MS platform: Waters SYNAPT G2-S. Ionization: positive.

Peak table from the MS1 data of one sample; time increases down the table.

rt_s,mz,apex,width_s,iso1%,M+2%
144,1171.270,4.3e2,2,-,-
144,909.219,7.1e2,6,-,-
144,252.028,5.1e2,19,-,-
144,487.487,3.7e2,9,-,-
145,687.179,6.0e2,2,-,-
145,337.083,7.1e2,18,-,-
145,429.104,5.9e2,5,-,-
145,81.070,5.6e2,3,-,-
145,688.166,4.9e2,15,-,-
145,132.015,4.9e2,6,-,-
146,834.208,7.6e2,4,-,-
147,463.092,4.2e2,4,-,-
147,304.272,5.6e2,3,-,-
147,242.276,3.9e2,6,-,-
147,230.241,6.4e2,6,-,-
149,835.199,7.7e2,6,-,-
149,874.234,7.5e2,3,-,-
149,337.085,6.8e2,8,-,-
149,801.212,3.9e2,4,-,-
149,237.056,5.9e2,4,-,-
149,1024.253,4.9e2,7,-,-
149,111.090,4.0e2,2,-,-
150,537.143,6.7e2,5,-,-
150,279.128,6.1e2,6,-,-
150,800.210,6.1e2,7,-,-
150,613.155,5.4e2,4,-,-
150,836.199,4.3e2,7,-,-
150,463.086,5.0e2,2,-,-
150,445.078,4.3e2,4,-,-
150,161.048,4.5e2,9,-,-
150,308.983,3.9e2,4,-,-
151,1023.258,6.9e2,7,-,-
153,240.225,6.9e2,4,-,-
153,908.227,6.0e2,4,-,-
154,330.800,4.8e2,2,-,-
154,362.356,4.4e2,6,-,-
154,170.124,4.0e2,7,-,-
154,947.252,7.1e2,10,-,-
154,136.011,4.4e2,11,-,-
154,324.181,4.3e2,2,-,-
154,276.279,4.3e2,9,-,-
154,907.223,7.3e2,6,-,-
154,113.106,5.4e2,10,-,-
154,173.172,4.2e2,7,-,-
154,310.805,3.8e2,4,-,-
155,981.243,5.6e2,3,-,-
155,289.284,4.7e2,3,-,-
155,79.054,3.7e2,6,-,-
155,233.239,4.7e2,3,-,-
155,310.291,4.4e2,2,-,-
155,87.092,4.4e2,6,-,-
155,1097.283,4.4e2,7,-,-
155,219.081,4.2e2,7,-,-
156,267.764,6.9e2,3,-,-
156,161.048,5.3e2,1,-,-
156,246.244,4.5e2,4,-,-
156,417.050,4.4e2,9,-,-
156,199.187,4.0e2,3,-,-
156,297.141,4.5e2,4,-,-
156,354.156,4.4e2,6,-,-
156,259.253,5.8e2,4,-,-
156,281.144,5.6e2,4,-,-
157,216.212,7.0e2,4,-,-
157,302.292,6.2e2,4,-,-
157,81.070,5.4e2,16,-,-
157,364.175,4.0e2,5,-,-
157,874.229,6.2e2,9,-,-
157,98.974,4.3e2,8,-,-
157,949.248,5.4e2,3,-,-
157,1057.232,4.3e2,5,-,-
157,147.158,4.0e2,9,-,-
159,982.243,7.3e2,3,-,-
159,1097.273,6.8e2,4,-,-
160,214.247,4.8e2,4,-,-
160,297.137,4.7e2,5,-,-
160,219.008,4.7e2,7,-,-
160,1058.256,4.0e2,3,-,-
160,1024.244,3.8e2,5,-,-
160,337.087,5.2e2,3,-,-
160,411.095,5.1e2,7,-,-
160,163.039,7.6e2,17,-,-
160,237.058,5.8e2,5,-,-
160,875.229,5.1e2,16,-,-
160,77.005,4.4e2,4,-,-
160,1130.277,4.2e2,4,-,-
160,459.455,4.1e2,5,-,-
160,1023.270,4.0e2,5,71,-
160,136.008,4.0e2,6,-,-
160,1024.255,5.3e2,6,-,-
160,221.076,4.4e2,11,-,-
160,687.174,5.5e2,5,26,-
160,983.237,5.5e2,2,-,-
161,71.049,8.1e2,29,-,-
161,113.004,7.9e2,37,-,-
161,1098.276,4.8e2,3,-,-
161,1098.265,5.6e2,5,-,-
162,1169.302,3.7e2,2,-,-
162,173.059,5.6e2,19,-,-
162,79.055,5.1e2,3,-,-
162,161.047,4.1e2,2,-,-
163,1132.255,3.8e2,3,-,-
163,364.179,4.2e2,12,-,-
163,136.010,4.0e2,7,-,-
163,1022.267,6.0e2,3,-,-
163,1169.282,5.6e2,11,-,-
163,908.202,5.6e2,6,-,-
164,469.165,4.2e2,8,-,-
164,1098.258,5.2e2,4,-,-
164,194.973,3.7e2,4,-,-
166,364.175,4.1e2,6,-,-
166,1095.274,7.3e2,5,-,-
166,984.227,3.9e2,6,-,-
167,214.245,4.6e2,8,-,-
167,1097.275,6.2e2,3,-,-
167,459.459,5.1e2,4,-,-
169,1170.275,5.4e2,6,-,-
170,876.223,4.2e2,11,-,-
170,463.087,4.9e2,4,-,-
170,195.156,4.0e2,8,-,-
170,240.261,7.4e2,4,-,-
170,910.215,4.7e2,10,-,-
170,1099.266,4.2e2,1,-,-
170,1173.290,3.9e2,6,-,-
170,835.211,4.5e2,3,-,-
170,873.217,6.3e2,1,-,-
170,1022.244,4.1e2,3,-,-
171,1169.290,6.8e2,7,114,91
171,875.221,6.6e2,11,-,-
171,1132.262,5.4e2,13,-,-
171,427.062,4.3e2,7,-,-
171,910.206,4.1e2,6,-,-
171,909.219,8.1e2,5,-,-
171,799.209,5.7e2,6,-,-
171,262.050,4.1e2,5,-,-
172,537.141,7.5e2,7,-,-
172,982.215,6.5e2,5,-,-
173,459.455,6.9e2,8,-,-
173,113.106,5.9e2,5,-,-
173,613.159,5.0e2,5,-,-
173,313.027,4.2e2,10,-,-
173,233.077,3.7e2,5,-,-
174,361.081,5.4e2,17,-,-
174,297.138,5.2e2,14,-,-
174,212.133,4.3e2,4,-,-
174,347.172,4.2e2,4,-,-
174,876.232,3.7e2,5,-,-
175,469.166,4.8e2,10,-,-
175,537.144,7.1e2,4,-,-
175,334.326,7.0e2,12,-,-
175,1023.262,6.9e2,3,80,-
175,104.999,6.2e2,14,-,-
175,258.271,4.5e2,7,-,-
176,217.045,4.2e2,7,-,-
176,1172.289,5.4e2,17,-,-
176,948.229,5.2e2,3,-,-
176,910.208,4.6e2,12,-,-
176,101.004,4.2e2,8,-,-
176,688.167,6.4e2,4,-,-
176,876.219,5.2e2,1,-,-
176,949.250,7.0e2,5,-,-
176,1131.265,6.3e2,6,-,-
176,324.183,3.9e2,9,-,-
177,1055.233,6.3e2,1,-,-
177,242.277,3.8e2,10,-,-
177,613.153,5.9e2,7,-,-
177,837.200,3.9e2,11,-,-
177,687.178,5.4e2,10,-,-
177,799.212,5.4e2,8,-,-
177,81.070,4.2e2,6,-,-
177,221.170,3.9e2,9,-,-
180,949.238,8.3e2,22,-,-
181,515.515,7.3e2,29,15,-
181,836.194,6.6e2,9,-,-
181,212.089,4.8e2,9,-,-
182,908.204,6.8e2,17,-,-
182,984.235,4.6e2,7,-,-
182,1023.246,6.4e2,5,46,-
182,219.008,5.0e2,6,-,-
182,445.075,4.9e2,10,-,-
182,876.229,4.3e2,5,-,-
182,710.174,4.1e2,4,-,-
182,170.125,4.0e2,15,-,-
182,762.183,6.6e2,17,-,-
183,236.989,4.8e2,6,-,-
183,836.204,4.8e2,12,-,-
183,265.191,4.1e2,3,-,-
184,161.050,3.8e2,3,-,-
184,762.190,5.2e2,3,-,-
184,1057.262,4.3e2,6,-,-
184,1054.237,8.1e2,2,-,-
184,337.086,6.8e2,7,-,-
184,455.101,4.1e2,4,-,-
185,447.111,6.3e2,4,-,-
185,130.132,4.4e2,6,-,-
186,1057.243,6.4e2,4,-,-
186,875.235,6.1e2,2,-,-
186,297.137,6.5e2,1,-,-
186,147.044,4.9e2,7,-,-
186,983.223,6.8e2,2,-,-
186,442.158,6.2e2,13,-,-
186,550.603,4.4e2,5,-,-
186,1099.274,3.8e2,9,42,-
186,252.029,5.7e2,22,-,-
186,1058.249,4.2e2,11,-,-
186,1169.301,3.8e2,4,-,-
187,949.251,6.3e2,5,-,-
187,169.139,4.5e2,3,-,-
188,1024.262,4.6e2,5,-,-
188,427.060,4.4e2,6,-,-
189,163.038,6.5e2,5,-,-
189,688.166,5.5e2,4,-,-
189,445.077,3.9e2,12,-,-
189,447.114,6.3e2,22,37,-
189,329.000,4.2e2,10,-,-
189,252.027,5.5e2,3,-,-
189,237.059,5.4e2,7,-,-
190,537.143,7.8e2,25,36,-
190,216.213,4.4e2,4,-,-
190,324.183,4.0e2,5,-,-
190,984.225,5.1e2,5,37,-
191,537.137,7.9e2,8,-,-
191,1170.291,6.6e2,8,-,-
191,538.141,6.2e2,5,-,-
191,687.180,6.0e2,5,-,-
191,355.057,4.2e2,6,-,-
191,192.071,4.0e2,8,-,-
194,1023.247,5.8e2,6,-,-
194,253.028,4.0e2,9,-,-
195,253.024,5.8e2,7,-,-
195,133.029,6.2e2,7,-,-
195,281.143,5.3e2,9,-,-
195,515.517,8.3e2,5,-,-
195,1128.243,5.2e2,3,-,-
195,487.486,4.1e2,11,-,-
196,265.194,7.3e2,3,-,-
196,429.105,5.2e2,6,-,-
196,337.089,4.6e2,4,-,-
196,364.175,4.1e2,17,-,-
197,362.355,4.2e2,18,-,-
197,427.064,5.1e2,9,-,-
197,308.983,4.5e2,7,-,-
198,1095.280,6.4e2,5,-,-
198,221.076,5.7e2,10,-,-
198,876.219,5.5e2,8,-,-
198,1128.273,4.6e2,7,-,-
198,347.169,4.6e2,17,-,-
199,550.603,3.9e2,10,-,-
200,1098.267,5.8e2,6,-,-
200,1170.303,4.4e2,3,-,-
200,295.122,3.8e2,12,-,-
201,909.225,7.9e2,4,-,-
201,800.208,7.7e2,9,73,-
201,1131.269,5.3e2,2,46,-
201,1169.286,5.5e2,4,-,-
201,538.133,4.1e2,5,-,-
202,313.027,5.0e2,13,-,-
203,463.087,6.7e2,8,42,-
203,613.154,6.4e2,21,-,-
203,311.105,6.1e2,3,-,-
203,236.988,4.6e2,8,-,-
203,440.248,3.8e2,2,-,-
203,337.088,5.1e2,1,-,-
203,461.179,4.3e2,2,-,-
203,1171.285,7.1e2,7,-,-
203,423.224,5.8e2,3,-,-
203,411.096,4.7e2,9,-,-
203,1098.279,4.5e2,5,88,-
203,688.167,4.3e2,23,56,-
203,1130.263,8.0e2,9,-,-
203,799.211,7.8e2,17,59,-
203,445.078,5.7e2,2,-,-
204,1024.254,6.8e2,12,54,27
204,337.083,6.5e2,14,-,-
204,1169.275,4.0e2,5,-,-
207,910.213,4.4e2,5,-,-
207,219.081,6.1e2,5,-,-
207,429.102,4.4e2,5,-,-
207,253.023,4.8e2,11,-,-
207,252.030,4.8e2,6,-,-
208,240.261,7.0e2,21,-,-
208,1170.266,3.8e2,3,-,-
209,876.224,5.1e2,16,55,-
209,230.101,4.2e2,6,-,-
210,1170.285,6.2e2,16,63,-
210,984.235,5.8e2,7,-,-
210,1171.280,6.4e2,4,-,-
210,132.015,5.2e2,3,-,-
210,337.087,4.8e2,5,-,-
210,258.270,3.8e2,6,-,-
211,873.233,5.0e2,3,-,-
213,984.223,5.0e2,2,-,-
213,1097.261,5.0e2,6,-,-
213,836.189,4.3e2,4,42,-
213,537.146,6.5e2,6,-,-
213,469.167,5.5e2,4,-,-
213,487.487,4.4e2,15,-,-
213,263.049,4.2e2,3,-,-
214,217.044,5.0e2,20,-,-
214,1024.254,5.9e2,3,-,-
214,253.027,5.4e2,4,-,-
216,1054.255,7.9e2,5,-,-
216,230.241,4.0e2,13,-,-
216,762.183,6.0e2,15,-,-
216,147.044,5.4e2,2,-,-
216,411.094,4.2e2,8,-,-
217,875.234,4.2e2,11,-,-
217,1169.284,4.2e2,13,-,-
217,455.099,3.8e2,6,-,-
217,262.054,6.7e2,11,-,-
217,445.077,5.0e2,18,-,-
218,178.057,3.9e2,5,-,-
221,250.071,7.5e2,11,-,-
221,427.064,4.9e2,6,-,-
223,447.114,7.7e2,12,-,-
223,515.519,6.5e2,4,-,-
223,81.070,4.6e2,16,-,-
223,324.184,4.2e2,14,-,-
223,411.096,4.7e2,4,26,-
224,909.224,6.1e2,10,-,-
224,687.162,6.0e2,4,-,-
224,212.089,4.7e2,8,-,-
224,1057.235,5.3e2,3,-,-
224,134.025,5.1e2,3,-,-
225,550.605,4.6e2,18,-,-
226,279.128,5.2e2,3,-,-
226,154.131,4.0e2,2,-,-
226,910.222,3.8e2,3,-,-
226,688.170,5.3e2,13,-,-
226,242.276,4.8e2,3,-,-
226,263.051,3.8e2,5,-,-
226,1131.255,6.7e2,11,72,35
226,836.196,6.0e2,17,-,-
226,459.456,5.7e2,6,-,-
226,252.029,5.3e2,13,-,-
226,354.156,4.0e2,5,-,-
226,486.194,3.8e2,5,-,-
226,217.044,6.0e2,5,-,-
226,762.173,5.2e2,5,-,-
226,984.222,4.4e2,16,-,-
226,308.983,4.3e2,11,-,-
226,911.210,3.8e2,3,-,-
228,297.138,8.3e2,18,-,-
230,984.235,6.0e2,5,-,-
230,538.143,5.5e2,12,-,-
230,1129.280,4.2e2,5,-,-
230,364.177,3.7e2,9,-,-
230,133.029,7.9e2,20,-,-
230,654.219,4.2e2,15,-,-
231,459.461,4.6e2,5,-,-
231,329.000,4.3e2,11,-,-
231,511.070,4.2e2,5,-,-
231,281.143,5.4e2,7,-,-
231,173.059,5.1e2,16,-,-
231,445.074,4.8e2,5,-,-
231,1022.251,4.3e2,4,-,-
231,1023.260,5.1e2,5,-,-
231,238.019,4.8e2,8,-,-
231,873.215,4.6e2,5,-,-
231,910.219,4.0e2,5,-,-
235,836.207,4.0e2,6,75,-
235,170.125,3.9e2,6,-,-
235,230.099,8.2e2,24,-,-
235,1021.253,5.6e2,9,-,-
236,875.236,4.0e2,2,-,-
237,237.056,6.5e2,7,-,-
237,1130.250,6.1e2,2,-,-
237,1131.268,4.7e2,13,-,-
238,613.155,7.2e2,4,22,-
238,536.148,6.8e2,4,-,-
239,1022.270,3.8e2,5,-,-
241,1171.290,5.6e2,18,50,-
241,1098.259,3.9e2,4,-,-
241,875.224,7.0e2,12,-,-
241,252.030,6.6e2,10,-,-
241,113.106,6.4e2,5,-,-
241,1169.280,5.2e2,8,-,-
241,136.009,4.6e2,9,-,-
241,1058.232,3.7e2,4,-,-
241,429.103,5.6e2,8,-,-
241,910.213,4.8e2,4,-,-
241,161.049,4.1e2,9,-,-
241,427.068,3.9e2,5,-,-
241,195.155,5.6e2,8,-,-
241,219.007,4.2e2,2,-,-
241,948.228,4.0e2,5,-,-
242,981.244,5.6e2,2,-,-
242,1097.275,6.5e2,20,-,-
242,1131.254,6.0e2,5,-,-
242,252.026,5.3e2,4,-,-
242,1172.282,4.8e2,8,-,-
242,801.209,4.4e2,13,57,-
244,983.219,5.4e2,2,-,-
244,1057.235,4.7e2,8,-,-
244,908.231,4.5e2,1,-,-
244,687.181,5.7e2,4,-,-
244,279.128,5.2e2,1,-,-
244,253.025,5.6e2,36,-,-
244,281.145,4.6e2,9,-,-
244,688.179,4.2e2,3,-,-
244,471.075,6.2e2,5,22,-
